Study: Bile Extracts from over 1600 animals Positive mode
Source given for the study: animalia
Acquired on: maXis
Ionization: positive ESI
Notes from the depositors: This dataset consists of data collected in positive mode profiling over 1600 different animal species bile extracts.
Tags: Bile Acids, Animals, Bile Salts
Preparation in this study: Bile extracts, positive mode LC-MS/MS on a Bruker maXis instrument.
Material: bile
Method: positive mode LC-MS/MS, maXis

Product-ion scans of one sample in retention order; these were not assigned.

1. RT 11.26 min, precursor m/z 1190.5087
mz_array = [226.9537, 599.4877, 723.4542, 723.4988, 780.5549, 782.5700, 783.5237, 783.5726, 784.5035, 784.5724, 850.5070, 850.5539, 851.5585, 918.5294]
intensity_array = [28, 7, 6, 10, 9, 100, 25, 33, 7, 9, 9, 24, 7, 8]

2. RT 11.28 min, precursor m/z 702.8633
mz_array = [158.9628, 184.0734, 226.9491, 362.9269, 496.3050, 510.2736]
intensity_array = [31, 23, 100, 6, 3, 5]

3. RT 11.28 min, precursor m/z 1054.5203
mz_array = [158.9597, 226.9537, 421.2244, 646.2614, 724.4872, 782.3894, 782.5673, 783.4268, 783.5735, 784.5820, 850.5505, 850.6793, 851.5445, 918.5216]
intensity_array = [7, 42, 9, 12, 7, 13, 100, 10, 66, 15, 26, 6, 14, 8]

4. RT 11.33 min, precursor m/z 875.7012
mz_array = [146.9822, 158.9664, 226.9532, 603.5250, 625.4943, 625.5279, 749.5098, 750.4782, 750.5225, 808.4940, 808.5933, 809.5948, 810.5933, 875.7091]
intensity_array = [100, 12, 18, 19, 17, 24, 32, 13, 13, 14, 59, 35, 14, 27]

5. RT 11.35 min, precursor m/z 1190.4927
mz_array = [146.9807, 226.9465, 430.8959, 646.2578, 723.3934, 723.4915, 756.5190, 780.5449, 782.5668, 783.3754, 783.5668, 784.5745, 850.5398, 851.5615]
intensity_array = [15, 34, 9, 14, 6, 7, 6, 8, 100, 6, 42, 19, 16, 9]

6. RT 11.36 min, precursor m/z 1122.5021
mz_array = [146.9827, 158.9593, 226.9505, 362.9252, 599.4935, 646.2673, 723.4880, 724.4847, 782.5624, 783.4587, 783.5771, 784.5931, 850.5598, 851.5291]
intensity_array = [13, 11, 26, 9, 9, 11, 16, 17, 100, 11, 52, 16, 17, 11]

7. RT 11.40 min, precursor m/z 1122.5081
mz_array = [146.9854, 158.9647, 226.9489, 294.9416, 599.4930, 646.2523, 723.4838, 724.4807, 782.5665, 783.4744, 783.5743, 784.5244, 784.5884, 850.5628]
intensity_array = [6, 6, 25, 7, 6, 6, 23, 14, 100, 7, 39, 8, 11, 10]

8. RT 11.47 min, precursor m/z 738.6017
mz_array = [135.0090, 158.9675, 184.0744, 185.0754, 226.9486, 421.2055, 670.4282, 670.4824, 670.6053, 671.4650, 671.5474, 671.6084, 672.6182, 735.4597]
intensity_array = [4, 4, 66, 8, 12, 4, 5, 8, 100, 4, 11, 42, 14, 4]

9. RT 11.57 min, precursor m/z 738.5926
mz_array = [184.0703, 185.0740, 186.0593, 218.0700, 226.9508, 313.0372, 421.2228, 670.2823, 670.4926, 670.6069, 671.5452, 671.6008, 672.6243]
intensity_array = [47, 6, 4, 5, 10, 5, 8, 6, 9, 100, 17, 49, 13]

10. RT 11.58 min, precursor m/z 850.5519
mz_array = [146.9817, 158.9633, 164.9959, 226.9532, 510.2769, 577.5207, 578.5062, 599.4938, 600.5037, 723.4948, 724.4995, 782.5674, 783.5731, 784.5722]
intensity_array = [92, 19, 10, 18, 8, 17, 9, 44, 21, 54, 24, 100, 41, 14]

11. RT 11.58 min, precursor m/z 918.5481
mz_array = [146.9799, 158.9621, 226.9500, 551.2596, 552.2679, 577.5161, 599.4976, 600.5080, 639.2781, 723.4977, 724.4659, 724.5046, 782.5666, 783.5766]
intensity_array = [74, 28, 47, 36, 32, 15, 38, 16, 21, 41, 16, 16, 100, 40]

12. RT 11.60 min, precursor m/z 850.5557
mz_array = [146.9825, 158.9619, 226.9497, 510.2625, 577.5126, 578.5178, 599.4969, 600.5053, 723.4872, 724.4975, 782.4569, 782.5687, 783.5646, 784.5684]
intensity_array = [100, 16, 20, 10, 26, 12, 42, 26, 61, 20, 9, 75, 40, 10]
